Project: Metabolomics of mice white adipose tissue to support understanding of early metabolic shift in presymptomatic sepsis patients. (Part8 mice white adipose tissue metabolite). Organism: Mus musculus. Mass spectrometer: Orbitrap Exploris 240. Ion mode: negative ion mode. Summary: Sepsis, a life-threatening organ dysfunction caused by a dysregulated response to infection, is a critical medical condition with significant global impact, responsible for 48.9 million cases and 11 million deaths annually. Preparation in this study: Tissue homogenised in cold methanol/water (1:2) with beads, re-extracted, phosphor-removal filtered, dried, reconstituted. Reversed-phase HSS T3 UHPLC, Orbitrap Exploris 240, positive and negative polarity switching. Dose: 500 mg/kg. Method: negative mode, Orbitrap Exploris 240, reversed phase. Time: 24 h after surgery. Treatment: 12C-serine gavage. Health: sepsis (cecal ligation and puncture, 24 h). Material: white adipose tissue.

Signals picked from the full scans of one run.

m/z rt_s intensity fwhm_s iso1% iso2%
501.155 866 3.4e4 11 - -
136.906 866 3.3e4 17 - -
497.156 866 3.3e4 6 - -
173.876 866 3.2e4 5 - -
575.126 867 6.0e4 15 - -
178.904 867 4.0e4 24 - -
500.156 867 3.9e4 13 - -
557.871 867 3.7e4 23 - -
261.881 867 3.6e4 17 - -
606.788 867 2.7e4 7 - -
633.167 868 6.4e4 11 - -
503.156 868 5.4e4 20 - -
445.239 868 5.2e4 18 - -
192.890 868 4.3e4 57 - -
191.946 868 4.2e4 20 - -
538.800 868 4.1e4 9 - -
264.889 868 4.1e4 36 - -
216.870 868 3.7e4 6 - -
246.908 868 3.4e4 13 - -
594.838 868 3.4e4 13 - -
669.749 868 3.3e4 5 - -
167.924 868 2.9e4 10 - -
112.988 868 5.1e4 7 - -
271.874 868 3.8e4 7 - -
123.911 868 3.6e4 7 - -
128.871 868 3.1e4 7 - -
102.934 869 7.7e4 13 - -
193.839 869 4.0e4 38 - -
306.908 869 3.3e4 14 - -
164.895 870 4.2e4 27 - -
619.767 870 4.0e4 10 - -
244.884 870 3.1e4 8 - -
598.854 870 4.4e4 59 - -
372.901 870 4.4e4 14 - -
223.951 870 4.2e4 23 - -
397.138 870 3.2e4 11 - -
321.872 870 2.9e4 5 - -
219.951 871 1.1e5 5 - -
417.849 871 4.3e4 36 - -
444.879 871 3.2e4 3 - -
203.074 872 3.3e4 8 - -
134.988 872 3.3e4 5 - -
290.890 872 3.2e4 6 - -
678.797 873 3.7e4 5 - -
385.163 873 3.1e4 14 - -
256.921 873 2.9e4 5 - -
384.874 873 4.2e4 23 - -
308.864 873 3.9e4 51 - -
270.971 873 3.9e4 4 - -
204.974 873 2.8e4 5 - -
690.749 874 3.5e4 8 - -
518.831 874 3.3e4 7 - -
517.779 874 3.3e4 9 - -
602.766 874 3.1e4 5 - -
186.888 874 2.9e4 8 - -
236.879 875 3.6e4 4 - -
539.825 875 3.3e4 9 - -
141.936 875 3.2e4 11 - -
793.691 875 4.1e4 5 - -
550.799 875 3.9e4 5 - -
124.891 875 3.5e4 9 - -
220.945 875 3.5e4 13 - -
157.863 875 3.3e4 13 - -
218.868 875 3.3e4 11 - -
86.947 875 3.1e4 6 - -
215.862 875 2.7e4 9 - -
235.827 876 4.2e4 4 - -
114.949 876 4.2e4 9 - -
130.940 876 3.6e4 5 - -
256.867 876 3.3e4 20 - -
488.779 877 3.5e4 6 - -
117.000 877 3.2e4 12 - -
348.839 877 3.1e4 18 - -
189.889 877 2.8e4 9 - -
119.033 877 2.8e4 7 - -
433.871 877 2.6e4 7 - -
102.934 877 6.8e4 7 - -
251.915 877 3.3e4 10 - -
321.889 877 2.8e4 6 - -
102.957 878 3.6e4 13 - -
611.718 878 3.0e4 9 - -
525.773 878 2.8e4 9 - -
161.885 878 2.7e4 6 - -
162.934 879 4.0e4 13 - -
262.858 879 3.9e4 3 - -
748.724 879 3.6e4 9 - -
519.778 879 3.9e4 8 - -
556.720 879 3.2e4 14 - -
147.942 879 3.0e4 16 - -
157.863 879 2.7e4 4 - -
102.933 880 5.6e4 5 - -
178.904 880 3.8e4 6 - -
285.853 880 3.6e4 10 - -
602.764 880 3.1e4 5 - -
219.951 881 1.1e5 14 - -
451.808 881 3.5e4 17 - -
147.935 881 3.5e4 8 - -
187.098 881 3.3e4 10 - -
342.825 881 2.6e4 7 - -
793.690 881 3.9e4 5 - -
522.777 881 3.0e4 7 - -
452.923 882 3.6e4 6 - -
477.777 882 3.1e4 7 - -
417.850 882 2.7e4 4 - -
343.893 883 2.9e4 12 - -
159.887 883 4.4e4 17 - -
437.814 883 3.1e4 13 - -
214.880 884 4.0e4 5 - -
101.981 884 3.6e4 34 - -
187.873 884 3.2e4 6 - -
171.947 884 3.1e4 10 - -
173.876 884 2.8e4 5 - -
250.884 885 3.8e4 10 - -
178.961 885 3.4e4 5 - -
236.920 885 2.7e4 6 - -
102.934 885 7.2e4 14 - -
199.887 885 4.5e4 7 - -
246.908 885 3.4e4 22 - -
355.850 885 3.4e4 20 - -
320.833 885 3.3e4 26 - -
744.783 885 3.3e4 5 - -
402.851 885 2.7e4 7 - -
488.808 885 2.7e4 10 - -
167.924 885 2.6e4 12 - -
201.866 886 4.4e4 5 - -
131.944 886 3.5e4 3 - -
261.901 886 2.9e4 5 - -
136.892 886 2.9e4 3 - -
340.203 886 2.9e4 6 - -
195.855 887 2.8e4 5 - -
203.074 887 3.8e4 13 - -
157.881 887 3.0e4 11 - -
403.849 887 2.8e4 11 - -
102.957 887 2.8e4 8 - -
191.946 888 4.5e4 5 - -
527.808 888 2.7e4 5 - -
256.921 888 2.6e4 5 - -
186.888 889 3.5e4 12 - -
384.874 889 3.1e4 8 - -
264.889 889 2.8e4 7 - -
146.942 889 2.7e4 9 - -
136.906 890 2.9e4 20 - -
199.851 891 3.4e4 5 - -
189.889 891 3.4e4 12 - -
138.020 891 2.7e4 5 - -
219.950 893 9.1e4 11 - -
324.847 893 2.6e4 5 - -
308.863 893 3.9e4 10 - -
748.725 893 3.7e4 7 - -
418.846 893 3.0e4 8 - -
455.787 893 2.9e4 11 - -
181.977 894 3.0e4 4 - -
147.935 894 2.6e4 3 - -
158.893 895 4.0e4 15 - -
755.078 896 3.9e4 3 - -
136.892 896 3.9e4 6 - -
271.874 896 3.4e4 14 - -
284.878 896 3.3e4 14 - -
425.170 896 3.3e4 6 - -
